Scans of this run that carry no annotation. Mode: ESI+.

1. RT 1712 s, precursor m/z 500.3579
TOP (>70%): 291.2278,500.3564. HIGH (30-70%): 271.1531,357.1893,359.2065,485.3380. MID (10-30%): 87.0354,103.0616,105.0656,121.0614,292.2365,315.1895,397.3015,441.3156,455.3247,483.3239. LOW (<10%): 303.2225,335.2512.

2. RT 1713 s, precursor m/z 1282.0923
TOP (>70%): 327.1409. HIGH (30-70%): 155.0694,345.1518,413.1831,431.1917. MID (10-30%): 277.1280,328.1356,427.1913,432.1826,453.1767,499.1816,517.2319,518.2275,539.2053,585.2122,625.2726,639.2635,1282.0905.

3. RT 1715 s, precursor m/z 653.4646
TOP (>70%): 329.2932,651.4022. HIGH (30-70%): 133.0813,265.1596,275.2183,285.2828,353.2136,523.4188. MID (10-30%): 286.2763,295.6897,309.1861,349.7892,373.3370,397.2282,429.3590,458.7964,548.3175,635.4235.

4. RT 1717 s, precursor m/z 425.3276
TOP (>70%): 291.2330. HIGH (30-70%): 423.3069. MID (10-30%): 292.2310. LOW (<10%): 91.0478,95.0801,101.0511,103.0543,105.0636,107.0768,117.0638,121.0656,262.2282,285.1781,291.0818,305.2355,365.1868,391.3416,407.8878.

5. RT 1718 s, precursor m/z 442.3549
TOP (>70%): 291.2315. MID (10-30%): 121.0629,292.2346. LOW (<10%): 91.0474,101.0548,105.0662,107.0537,117.0682,119.0730,135.0798,165.0922,261.2184,285.1699,293.2346,299.1841,305.2479,349.2754,425.3235.

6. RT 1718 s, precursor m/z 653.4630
TOP (>70%): 285.2727,329.2996. HIGH (30-70%): 93.0652,133.0878,265.1623,283.2590,309.1843,327.7668,349.7738,353.2301,397.2449,441.2838,651.4148. MID (10-30%): 295.6963,306.2439,354.2109,480.4050,516.3270.

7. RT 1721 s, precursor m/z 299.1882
TOP (>70%): 282.2725. HIGH (30-70%): 91.0517,111.0773,116.0552,121.0594,256.2669,259.1508,263.1521,280.2045,285.2100,299.1904. MID (10-30%): 284.9777.

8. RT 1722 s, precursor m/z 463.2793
TOP (>70%): 463.2797. MID (10-30%): 461.2887. LOW (<10%): 97.0731,255.2293,308.2528,314.2556,319.2749,331.2872,375.2841,401.3517,408.3358,427.3109,429.3573,443.3262,445.2961,457.1142,460.7894,460.9689.

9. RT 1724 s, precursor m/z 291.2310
TOP (>70%): 291.2338. MID (10-30%): 91.0436,105.0746,107.0154,110.0484,116.0062,117.0755,118.0628. LOW (<10%): 107.0751,119.0508,273.2637,277.1039,288.7454,289.7306.

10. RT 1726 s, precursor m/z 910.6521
TOP (>70%): 107.0940,244.1539,273.2229,279.1495,299.1822,305.0703,316.1040,325.2856,331.2568,342.1509,355.3344,426.3416,427.3297,537.4464,716.4907,806.5859,897.5809. HIGH (30-70%): 133.1071.

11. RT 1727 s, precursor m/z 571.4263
TOP (>70%): 355.2102. HIGH (30-70%): 481.3489,557.4033. MID (10-30%): 121.0631,291.2296,335.2573,371.2301,431.2670,553.4308. LOW (<10%): 105.0658,107.0475,135.0806,269.1649,317.2526,331.2617,423.3052,499.3615,554.4296.

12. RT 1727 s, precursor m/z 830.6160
TOP (>70%): 815.6051. HIGH (30-70%): 115.0719,286.2874,307.1026,311.1947,331.2086,404.2761,419.2503,435.3029,449.3362,481.3366,485.3065,503.2951,535.3677,551.6251,777.4449,814.5929,828.6902.

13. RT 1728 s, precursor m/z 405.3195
TOP (>70%): 403.2786. LOW (<10%): 105.0628,129.0076,138.8644,255.2220,263.1026,270.1623,283.2129,295.2997,297.2321,324.1806,345.1335,360.3109,369.2038,370.2671,382.9334,389.3471,402.8967.

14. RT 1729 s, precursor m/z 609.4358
TOP (>70%): 285.2712,329.3009,607.3842. HIGH (30-70%): 117.0926,133.0812,265.1676,286.2800,297.2288,309.1900,327.1995,327.7477,353.2141,355.0790,591.3505. MID (10-30%): 264.2728,356.2152,357.1721,472.3329.

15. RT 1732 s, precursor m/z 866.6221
TOP (>70%): 292.2293,299.0854,851.5839,851.7451. HIGH (30-70%): 291.1992,301.1230,303.1670,305.2418,318.2387,320.2748,331.2333,368.2475,379.2407,391.2076,405.2883,657.4847,670.2927,850.5492.

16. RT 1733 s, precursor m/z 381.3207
TOP (>70%): 105.0662. HIGH (30-70%): 107.0769,117.0622,119.0850. MID (10-30%): 91.0457,95.0738,96.1027,110.0961,115.0480,116.0632,121.0642,128.0686,145.0931,255.2468,256.2347,335.2307,365.3369,379.2899.

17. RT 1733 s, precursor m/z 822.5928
TOP (>70%): 822.5944. HIGH (30-70%): 291.2181,423.2940. MID (10-30%): 333.2642,377.2501,487.2910,613.4482,671.4617,805.5472,806.5263,808.4932,809.4910. LOW (<10%): 106.0805,262.2423,378.2971,400.2712,549.4841,672.4867.

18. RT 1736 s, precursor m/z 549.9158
TOP (>70%): 117.0900,291.2134,349.2519,547.3723. HIGH (30-70%): 292.2180,309.2299,367.2747,407.2924. MID (10-30%): 95.0764,107.0809,285.2361,306.2586,307.2433,350.2491,356.2885,425.3156,465.3445,530.3832.

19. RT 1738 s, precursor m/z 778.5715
TOP (>70%): 569.4021,570.4067. HIGH (30-70%): 119.0841,261.2292,291.2293,305.2598,335.2460,423.3033,443.2690,511.3474,567.1239,627.4481,628.4313,761.5408,762.5365. MID (10-30%): 289.2567,299.1896,444.2614.

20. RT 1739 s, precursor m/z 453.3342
TOP (>70%): 453.3330. MID (10-30%): 303.2255,435.3520,451.2999. LOW (<10%): 91.0489,95.0795,97.0677,105.0738,107.0812,301.2685,303.3439,305.2517,365.2731,371.1418,401.2932,436.3418,437.3328,451.3815.

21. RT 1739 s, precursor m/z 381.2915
TOP (>70%): 105.0321,379.2802. HIGH (30-70%): 91.0459,311.1995. MID (10-30%): 94.0668,95.0790,98.9832,101.0532,255.1244,291.2238,307.2795,323.1624,324.2267,335.2323,339.2762,361.3241,363.3426,364.3225.

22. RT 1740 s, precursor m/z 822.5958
TOP (>70%): 822.6009. MID (10-30%): 291.2222,423.3042,613.4410,614.4562,805.5546,806.5634. LOW (<10%): 121.0626,133.0864,261.2181,262.2326,305.2610,424.3180,488.3034,615.4429,671.4664,807.5500,808.4653.

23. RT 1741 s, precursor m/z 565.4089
TOP (>70%): 285.2822,329.3072,353.2195,562.5612,563.2619. HIGH (30-70%): 107.0783,117.0843,133.0905,283.1766,298.3450,309.1964,327.1923,354.2127,371.2310,398.2503,441.2675,515.3351,563.4175.

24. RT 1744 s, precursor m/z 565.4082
TOP (>70%): 298.3408,329.3002,353.2194,563.3762. HIGH (30-70%): 133.0810,265.1639,281.2878,283.1664,285.2781,286.2619,309.1901,312.3272,397.2443,547.3434,562.5579. MID (10-30%): 327.1978,546.3626,549.3590.

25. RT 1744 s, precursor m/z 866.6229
TOP (>70%): 658.4531,850.5768. HIGH (30-70%): 120.0384,121.0564,291.2329,423.2944,657.4638,659.4612,716.5276,851.5919. MID (10-30%): 292.2600,293.1682,305.2454,333.2646,336.2677,353.2545,406.2928,651.8539.

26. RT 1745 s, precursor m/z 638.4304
TOP (>70%): 638.4282. MID (10-30%): 636.5613. LOW (<10%): 285.1650,292.2286,335.2438,338.2767,356.2193,357.2167,358.2263,373.2183,380.3280,389.2182,484.3731,551.3143,552.3221,618.4564,635.4870,636.8749.

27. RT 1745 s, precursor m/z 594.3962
TOP (>70%): 507.2866. HIGH (30-70%): 574.4378,592.6102. MID (10-30%): 107.0726,139.0712,313.2076,329.1969,373.2448,493.2616,521.2990,575.4206,590.3138,591.4318,592.3983.

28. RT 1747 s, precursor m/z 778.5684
TOP (>70%): 778.5656. MID (10-30%): 569.4031. LOW (<10%): 121.0612,261.2188,291.2338,292.2385,299.1953,305.2579,317.2428,335.2521,443.2588,570.4050,571.4072,627.4428,628.4406,629.4377,761.5377,762.5469.

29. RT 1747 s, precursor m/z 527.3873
TOP (>70%): 291.2326,311.1859. MID (10-30%): 105.0637,387.2338,437.3230,513.3767. LOW (<10%): 91.0507,103.0493,107.0521,121.0595,135.0777,287.2358,293.1895,305.2466,327.2034,331.2646,335.2639,455.3401.

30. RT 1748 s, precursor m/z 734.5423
TOP (>70%): 734.5390. MID (10-30%): 525.3746,583.4232,717.5119,732.5319. LOW (<10%): 121.0634,133.0799,261.2218,291.2259,305.2439,399.2393,443.2645,526.3958,584.4323,715.5001,718.5390,719.5140,731.5216.

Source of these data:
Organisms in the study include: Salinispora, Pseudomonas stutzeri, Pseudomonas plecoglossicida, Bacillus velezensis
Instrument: micrOTOF-Q II
Preparation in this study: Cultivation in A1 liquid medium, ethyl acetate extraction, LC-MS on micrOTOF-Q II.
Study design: Marine bacterial isolates were grown in A1 liquid medium and extracted with ethyl acetate for molecular networking. The runs cover different isolates plus a medium control.
Extract: ethyl acetate
Medium: A1 liquid medium
Material: culture extract
Data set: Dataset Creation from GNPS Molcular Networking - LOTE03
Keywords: Marine, Bacteria
